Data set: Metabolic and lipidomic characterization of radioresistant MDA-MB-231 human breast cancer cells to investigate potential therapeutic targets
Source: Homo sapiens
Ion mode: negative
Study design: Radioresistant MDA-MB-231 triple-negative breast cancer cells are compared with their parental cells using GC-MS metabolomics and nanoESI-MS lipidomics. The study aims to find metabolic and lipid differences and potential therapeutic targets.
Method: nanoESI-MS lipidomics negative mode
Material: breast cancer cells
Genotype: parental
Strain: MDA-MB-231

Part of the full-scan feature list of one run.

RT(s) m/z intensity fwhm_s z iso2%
95 610.9 5.7e3 13 - -
95 863.6 6.0e3 5 - -
95 559.0 6.4e3 8 - -
95 818.4 5.8e3 7 - -
95 615.9 5.9e3 4 1 -
95 595.4 5.9e3 5 - -
96 563.2 1.3e4 3 - -
96 596.2 6.6e3 8 - -
96 578.0 5.8e3 15 - -
96 584.6 9.9e3 7 - -
96 885.5 9.5e3 1 - -
96 759.9 8.0e3 4 - -
96 593.6 6.9e3 1 - -
96 561.9 6.9e3 8 - -
96 562.4 6.1e3 1 - -
96 785.9 1.2e4 5 - -
96 584.2 8.5e3 8 - -
96 761.0 6.4e3 8 - -
96 789.5 6.1e3 5 1 -
96 535.0 8.4e3 7 - -
96 568.3 6.1e3 4 - -
97 887.6 7.1e3 3 1 -
97 785.3 6.9e3 1 - -
97 565.3 8.4e3 3 - -
97 536.0 6.2e3 16 - -
97 885.6 1.1e4 5 - -
97 616.2 6.6e3 4 - -
97 610.0 6.1e3 9 - -
97 594.2 1.2e4 6 - -
97 578.2 5.9e3 5 1 -
97 807.9 6.2e3 17 - -
97 564.6 8.2e3 2 - -
97 609.3 6.0e3 6 - -
98 747.6 6.7e3 7 - -
98 563.1 1.6e4 18 - -
98 616.0 6.0e3 8 - -
98 535.6 6.5e3 1 - -
98 886.5 5.9e3 6 - -
98 559.0 6.8e3 3 1 -
99 562.8 1.3e4 5 - -
99 585.1 1.0e4 4 - -
99 807.8 6.5e3 10 - -
99 566.3 6.4e3 2 - -
99 610.3 6.5e3 9 - -
99 592.2 6.0e3 5 - -
99 785.4 7.4e3 3 - -
99 760.3 9.5e3 15 1 -
99 885.6 9.8e3 4 1 -
99 566.1 7.7e3 11 - -
99 562.0 6.9e3 8 - -
99 610.4 6.1e3 10 - -
100 562.2 6.9e3 9 - -
100 584.7 9.7e3 4 - -
100 535.1 8.6e3 15 - -
100 594.2 1.1e4 3 - -
100 561.1 7.1e3 6 - -
100 788.6 9.5e3 2 - -
100 586.0 6.6e3 9 - -
100 568.1 6.0e3 2 - -
101 595.1 5.7e3 11 - -
101 785.6 8.0e3 2 - -
101 565.0 1.0e4 13 - -
101 835.5 6.0e3 7 - -
101 818.6 5.9e3 4 1 -
101 558.9 6.8e3 9 - -
101 594.4 9.0e3 1 - -
101 887.6 8.7e3 5 - -
101 863.7 6.0e3 3 - -
101 616.0 6.2e3 14 - -
101 563.7 6.9e3 3 - -
101 608.7 6.5e3 18 - -
102 785.3 6.8e3 5 - -
102 747.6 6.6e3 2 - -
102 585.8 7.6e3 9 - -
102 584.4 7.5e3 3 - -
102 759.8 7.1e3 5 - -
102 568.3 5.8e3 2 - -
102 786.7 1.1e4 12 - -
102 564.8 9.1e3 6 - -
102 594.1 1.2e4 3 1 -
102 536.5 8.2e3 7 - -
102 586.4 6.1e3 4 - -
103 788.7 7.7e3 2 - -
103 807.6 6.2e3 5 - -
103 561.0 6.6e3 6 - -
103 608.8 6.2e3 19 - -
103 785.6 7.9e3 2 - -
103 596.2 6.0e3 9 1 -
103 863.6 6.0e3 5 - -
103 537.0 1.1e4 10 1 -
103 566.0 7.7e3 9 - -
103 760.5 6.8e3 2 - -
103 536.2 6.4e3 6 - -
103 578.1 5.6e3 6 - -
104 583.1 5.6e3 12 - -
104 885.7 8.5e3 2 1 -
104 786.4 1.1e4 4 - -
104 787.8 6.6e3 3 - -
104 596.1 6.4e3 11 - -
104 587.2 6.8e3 5 - -
104 886.7 6.4e3 3 - -
105 807.3 6.6e3 8 - -
105 609.0 6.3e3 13 - -
105 568.2 6.8e3 10 - -
105 563.0 1.4e4 8 - -
105 537.3 9.7e3 1 - -
105 761.2 6.6e3 15 1 -
105 562.4 1.3e4 3 - -
105 586.0 6.9e3 14 - -
105 584.9 1.1e4 9 - -
105 585.0 1.1e4 10 - -
105 565.0 9.7e3 10 - -
105 747.5 6.0e3 7 1 -
105 835.6 6.2e3 5 1 -
105 788.7 7.5e3 1 - -
106 594.2 1.2e4 10 - -
106 563.8 8.7e3 3 - -
106 610.1 5.6e3 8 - -
106 761.3 5.6e3 3 - -
106 535.1 8.2e3 6 - -
106 887.6 7.4e3 9 - -
106 786.2 1.2e4 2 - -
106 788.4 1.0e4 8 - -
106 584.2 8.0e3 5 - -
106 786.1 1.3e4 19 - -
106 863.6 5.8e3 8 - -
106 536.1 5.7e3 4 - -
107 561.2 6.1e3 3 - -
107 787.0 7.6e3 8 - -
107 759.8 7.1e3 4 - -
107 562.3 1.0e4 5 - -
107 565.1 9.3e3 4 - -
107 564.1 1.1e4 13 - -
107 596.2 6.7e3 8 - -
108 885.6 1.1e4 4 - -
108 787.0 8.8e3 10 - -
108 786.4 1.1e4 6 - -
108 536.5 7.3e3 2 - -
108 559.0 5.8e3 9 - -
109 584.7 1.2e4 3 - -
109 760.5 7.6e3 2 1 -
109 560.9 7.8e3 9 - -
109 583.2 5.8e3 12 - -
109 785.5 8.1e3 4 - -
109 807.9 6.2e3 8 - -
109 536.1 5.8e3 4 - -
109 789.3 5.9e3 8 - -
109 747.6 6.5e3 3 - -
109 568.2 6.5e3 6 - -
109 561.3 5.7e3 1 - -
109 807.5 5.7e3 5 - -
109 585.4 8.6e3 2 - -
110 785.9 1.2e4 9 - -
110 788.4 1.1e4 5 1 -
110 760.2 9.1e3 14 - -
110 886.6 5.9e3 4 - -
110 564.3 9.9e3 6 - -
110 562.2 8.6e3 6 - -
110 578.1 6.3e3 9 - -
110 808.2 5.7e3 7 - -
110 887.6 7.7e3 10 - -
110 610.3 6.4e3 3 - -
111 594.3 9.5e3 1 1 -
111 760.1 8.2e3 8 - -
111 564.9 9.0e3 2 - -
111 566.4 6.9e3 2 - -
111 563.3 1.2e4 1 - -
111 835.6 5.9e3 4 - -
111 534.8 7.3e3 3 - -
111 587.2 6.7e3 1 - -
112 559.1 5.7e3 7 - -
112 564.4 8.6e3 3 - -
112 578.2 6.3e3 4 - -
112 595.2 6.1e3 6 - -
112 610.6 5.7e3 8 - -
112 785.4 6.7e3 3 - -
112 568.1 6.0e3 6 - -
113 594.3 1.0e4 2 - -
113 786.5 1.0e4 1 - -
113 565.1 1.0e4 8 1 -
113 616.1 6.4e3 8 - -
113 563.1 1.5e4 10 - -
113 863.6 6.2e3 5 - -
113 582.6 6.1e3 11 - -
113 563.3 1.3e4 2 - -
113 885.6 1.1e4 6 - -
113 535.8 5.9e3 3 - -
113 584.5 7.9e3 1 - -
113 558.9 6.2e3 5 - -
114 785.6 7.8e3 1 - -
114 788.4 9.2e3 9 - -
114 564.0 9.1e3 3 - -
114 536.5 7.7e3 3 - -
114 788.6 9.9e3 1 - -
114 587.2 6.5e3 4 - -
114 537.2 1.1e4 3 - -
114 585.2 1.1e4 2 - -
114 747.6 5.7e3 5 - -
115 534.5 5.9e3 1 - -
115 565.9 5.8e3 2 - -
115 568.3 6.3e3 4 1 -
115 608.5 5.7e3 6 - -
115 563.7 9.7e3 5 - -
115 785.4 6.9e3 3 - -
115 539.0 5.8e3 9 - -
116 788.6 8.8e3 2 1 -
116 835.6 5.7e3 6 - -
116 787.7 6.1e3 1 - -
116 593.7 7.1e3 1 - -
117 563.0 1.4e4 3 - -
117 885.6 9.5e3 6 1 -
117 887.6 6.7e3 4 - -
117 786.8 8.2e3 8 - -
118 759.9 6.4e3 3 - -
118 568.1 6.4e3 3 - -
118 564.9 7.6e3 1 - -
118 788.0 6.5e3 1 - -
118 611.2 6.0e3 7 - -
118 761.1 5.7e3 9 - -
119 535.4 6.6e3 1 - -
